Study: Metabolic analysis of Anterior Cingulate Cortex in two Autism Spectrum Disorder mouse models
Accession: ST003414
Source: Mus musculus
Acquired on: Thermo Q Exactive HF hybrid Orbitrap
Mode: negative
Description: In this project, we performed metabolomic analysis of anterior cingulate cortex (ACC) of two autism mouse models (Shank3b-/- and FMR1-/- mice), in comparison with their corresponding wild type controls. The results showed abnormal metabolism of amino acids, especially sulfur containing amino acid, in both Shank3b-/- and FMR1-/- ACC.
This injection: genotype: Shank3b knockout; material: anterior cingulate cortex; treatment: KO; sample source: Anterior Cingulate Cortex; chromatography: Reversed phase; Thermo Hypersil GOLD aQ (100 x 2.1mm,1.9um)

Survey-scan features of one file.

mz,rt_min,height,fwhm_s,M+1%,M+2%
162.8938,0.02,1.9e5,1,-,-
159.8942,0.02,1.3e5,2,-,-
160.8931,0.02,1.2e5,1,-,-
156.8952,0.02,1.2e5,1,-,-
162.8939,0.17,3.7e5,1,-,-
160.8931,0.17,2.3e5,2,-,-
159.8943,0.17,2.3e5,2,-,-
116.9290,0.17,2.1e5,1,-,-
156.8952,0.17,2.0e5,2,-,-
161.8946,0.17,1.4e5,3,-,-
101.0611,0.27,3.1e5,15,-,-
162.8939,0.30,1.9e5,1,-,-
116.9289,0.30,1.9e5,1,-,-
160.8930,0.30,1.2e5,1,-,-
156.8953,0.30,1.2e5,2,-,-
159.8943,0.30,1.2e5,1,-,-
141.0175,0.33,2.4e5,1,-,-
116.9289,0.33,2.2e5,1,-,-
141.0174,0.35,8.7e5,1,-,-
132.9239,0.35,1.1e5,1,-,-
141.0176,0.37,8.6e5,1,-,-
115.9212,0.37,4.1e5,1,-,-
117.9292,0.37,1.5e5,2,-,-
115.9212,0.39,5.0e5,2,-,-
172.9585,0.39,2.9e5,4,-,-
132.9240,0.39,2.0e5,2,-,-
117.9292,0.39,1.2e5,2,-,-
158.8939,0.43,1.1e6,3,-,-
115.9212,0.43,6.0e5,1,-,-
164.8899,0.43,4.7e5,3,-,-
204.9048,0.43,3.7e5,3,-,-
142.9255,0.43,3.2e5,4,-,-
206.9012,0.43,3.0e5,3,-,-
220.8998,0.43,2.9e5,3,-,-
202.9046,0.43,2.5e5,3,-,-
198.9060,0.43,2.3e5,3,-,-
200.9033,0.43,2.2e5,3,-,-
117.9292,0.43,2.1e5,1,-,-
217.9000,0.43,1.8e5,3,-,-
176.9097,0.43,1.7e5,3,-,-
132.9240,0.43,1.6e5,1,-,-
252.8896,0.43,1.5e5,3,-,-
206.9068,0.43,1.4e5,3,-,-
178.8890,0.43,1.3e5,3,-,-
216.8991,0.43,1.1e5,3,-,-
222.9019,0.43,1.0e5,3,-,-
174.9090,0.43,1.0e5,3,-,-
116.9290,0.46,1.1e6,1,-,-
158.8938,0.46,1.0e6,2,-,-
164.8900,0.46,3.6e5,1,-,-
154.9479,0.46,2.5e5,1,-,-
161.8904,0.46,2.3e5,1,-,-
206.9011,0.46,2.2e5,1,-,-
220.8999,0.46,2.2e5,1,-,-
176.9097,0.46,1.6e5,1,-,-
218.8991,0.46,1.4e5,1,-,-
166.8918,0.46,1.4e5,1,-,-
185.8906,0.46,1.3e5,2,-,-
146.8991,0.46,1.3e5,2,-,-
182.8918,0.46,1.3e5,2,-,-
214.9011,0.46,1.2e5,1,-,-
163.8904,0.46,1.1e5,1,-,-
173.9101,0.46,1.1e5,1,-,-
174.9090,0.46,1.1e5,1,-,-
117.9292,0.46,1.1e5,1,-,-
204.9003,0.46,9.9e4,1,-,-
115.9212,0.46,7.2e5,1,-,-
127.0019,0.46,2.0e5,2,-,-
132.9240,0.46,1.3e5,1,-,-
145.0319,0.46,1.1e5,2,-,-
204.9045,0.52,1.1e6,2,-,-
118.9247,0.52,9.1e5,1,-,-
204.9428,0.52,8.6e5,2,-,-
217.0353,0.52,8.2e5,1,-,-
220.0273,0.52,7.3e5,1,-,-
201.9049,0.52,6.8e5,2,-,-
221.0243,0.52,6.8e5,1,-,-
202.9039,0.52,6.7e5,2,-,-
198.9059,0.52,5.9e5,2,-,-
161.9360,0.52,5.6e5,1,-,-
206.9066,0.52,4.1e5,2,-,-
200.8593,0.52,4.0e5,2,-,-
141.9290,0.52,4.0e5,1,-,-
203.9053,0.52,3.5e5,2,-,-
303.2338,0.52,1.6e5,2,-,-
276.8342,0.52,2.7e5,2,-,-
279.8324,0.52,2.6e5,2,-,-
176.9097,0.52,2.6e5,1,-,-
278.8349,0.52,2.4e5,3,-,-
173.9101,0.52,1.8e5,1,-,-
273.8339,0.52,1.8e5,2,-,-
170.9111,0.52,1.5e5,1,-,-
277.8317,0.52,1.3e5,7,-,-
178.9117,0.52,1.3e5,1,-,-
503.8773,0.53,1.2e6,1,54,72
132.9239,0.53,1.1e6,2,-,-
113.9267,0.53,6.1e5,1,-,-
446.9055,0.53,6.0e5,1,-,-
493.9404,0.53,5.4e5,1,-,-
106.9189,0.53,5.4e5,2,-,-
318.9748,0.53,4.8e5,1,-,-
450.9315,0.53,4.5e5,1,-,-
441.8563,0.53,4.5e5,1,-,-
494.9376,0.53,4.3e5,1,-,-
492.9419,0.53,4.2e5,1,-,-
100.9263,0.53,4.1e5,2,-,-
380.9080,0.53,4.1e5,1,-,-
218.9589,0.53,4.0e5,4,-,-
117.9196,0.53,3.8e5,3,-,-
285.9566,0.53,2.7e5,1,-,-
347.8780,0.53,2.4e5,1,-,-
278.0213,0.53,2.0e5,1,-,-
303.9616,0.53,1.6e5,3,-,-
101.9341,0.53,1.3e5,2,-,-
101.9245,0.53,1.2e5,1,-,-
124.0045,0.53,1.2e5,1,-,-
342.9025,0.53,6.9e5,1,-,-
115.0769,0.53,4.7e5,35,-,-
207.9529,0.53,3.8e5,3,-,-
129.0926,0.53,2.7e5,37,-,-
143.1082,0.53,2.5e5,38,-,-
209.9484,0.53,1.9e5,1,-,-
127.0017,0.53,1.6e5,2,-,-
135.0456,0.53,1.4e5,37,-,-
128.0358,0.53,1.1e5,2,-,-
211.9199,0.55,1.1e6,5,-,-
233.8678,0.55,7.0e5,4,-,-
564.8427,0.55,4.3e5,3,-,-
217.0036,0.55,3.8e5,36,-,-
410.8284,0.55,3.6e5,3,-,-
409.8303,0.55,3.5e5,3,-,-
217.9610,0.55,1.8e5,3,-,-
353.9442,0.55,1.8e5,5,-,-
131.9449,0.55,1.6e5,3,-,-
245.9842,0.55,1.6e5,13,-,-
469.8854,0.55,1.4e5,3,-,-
393.9640,0.55,1.1e5,4,-,-
151.8987,0.55,1.1e5,4,-,-
449.8992,0.56,6.7e5,4,34,19
229.9305,0.56,3.5e5,31,-,-
565.8404,0.56,3.2e5,3,-,-
563.8446,0.56,2.7e5,4,-,-
406.8903,0.56,2.4e5,5,-,-
434.8854,0.56,2.1e5,5,-,-
167.9300,0.56,1.9e5,12,-,-
433.8871,0.56,1.9e5,5,-,-
184.8962,0.56,1.6e5,10,-,-
234.8659,0.56,9.5e4,4,-,-
289.8971,0.58,9.8e4,30,-,-
146.0252,0.65,8.6e5,23,-,-
236.0435,0.67,1.7e5,3,-,-
121.0299,0.69,6.4e5,16,-,-
204.0306,0.69,5.5e5,39,-,-
236.0372,0.70,2.5e5,2,-,-
171.0205,0.72,2.3e5,35,-,-
235.9055,0.73,2.5e5,3,18,-
234.9111,0.74,1.6e5,7,-,-
235.9098,0.75,2.7e5,7,-,-
154.9478,0.77,9.5e4,31,-,-
234.9149,0.78,1.0e5,3,-,-
236.0428,0.80,1.9e5,3,-,-
121.0299,0.81,6.6e5,4,-,-
235.0434,0.85,1.4e5,3,-,-
234.9141,0.85,1.2e5,2,-,-
171.1396,0.90,1.6e5,36,-,-
281.2493,0.93,6.8e5,701,-,-
236.0388,0.93,2.6e5,15,-,-
235.0399,0.93,1.6e5,14,-,-
235.9123,0.93,2.0e5,4,-,-
223.0831,0.93,1.2e5,31,-,-
234.9148,0.93,1.2e5,4,-,-
236.0424,0.95,2.2e5,2,-,-
235.0441,0.95,1.3e5,2,-,-
124.0408,0.95,2.1e5,31,-,-
201.0260,0.96,6.7e5,31,-,-
235.9082,0.96,2.6e5,9,-,-
234.9110,0.96,1.6e5,3,-,-
255.2277,0.98,1.4e5,6,-,-
285.8886,0.98,1.2e5,34,-,-
236.0437,1.01,1.5e5,1,-,-
203.0236,1.01,1.1e5,29,-,-
185.1551,1.01,1.0e5,33,-,-
234.9085,1.02,1.3e5,4,-,-
287.9950,1.03,2.1e5,35,-,-
320.0631,1.03,7.8e5,5,13,-
376.9796,1.03,1.3e5,4,-,-
302.0525,1.04,5.6e5,5,-,-
240.0519,1.04,1.9e5,6,15,-
235.9127,1.04,1.5e5,4,-,-
235.0447,1.04,9.7e4,4,-,-
162.9314,1.05,1.7e5,33,-,-
118.9246,1.05,2.2e5,33,-,-
118.9273,1.05,1.8e5,33,-,-
240.8713,1.05,1.6e5,5,-,-
117.9291,1.06,8.5e5,24,7,-
238.9133,1.06,7.3e5,4,-,-
216.8543,1.06,4.5e5,4,-,-
114.9345,1.06,3.6e5,17,-,-
316.8909,1.06,2.3e5,2,30,-
237.9168,1.06,2.1e5,3,-,-
